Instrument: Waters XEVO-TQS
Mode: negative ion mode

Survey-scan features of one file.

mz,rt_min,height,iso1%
269.394,10.50,2.1e6,-
123.491,10.50,2.0e6,-
268.946,10.50,1.7e6,-
214.850,10.54,2.1e6,-
420.791,10.54,1.4e6,-
366.891,10.54,1.4e6,-
179.767,10.58,2.1e6,-
284.694,10.58,2.1e6,-
452.542,10.58,1.8e6,-
266.897,10.58,1.7e6,-
240.842,10.58,1.6e6,-
479.875,10.58,1.3e6,-
180.151,10.63,2.0e6,-
452.030,10.63,1.9e6,-
227.334,10.63,1.6e6,-
367.275,10.63,1.5e6,-
576.340,10.67,1.9e6,-
179.703,10.67,1.6e6,-
118.881,10.72,2.0e6,-
297.754,10.72,2.0e6,-
480.323,10.76,2.1e6,-
451.966,10.76,2.0e6,-
340.773,10.76,1.9e6,-
421.752,10.76,1.8e6,-
212.737,10.76,1.7e6,-
147.179,10.76,1.6e6,-
226.822,10.80,2.0e6,-
226.758,10.80,1.5e6,-
140.649,10.80,1.4e6,-
264.977,10.85,1.8e6,-
452.414,10.85,1.8e6,-
268.754,10.85,1.7e6,-
576.148,10.85,1.7e6,-
158.832,10.85,1.6e6,-
212.929,10.85,1.5e6,-
632.092,10.85,1.4e6,-
227.206,10.89,2.0e6,-
227.270,10.89,1.6e6,-
267.218,10.94,1.4e6,-
252.941,10.98,1.9e6,-
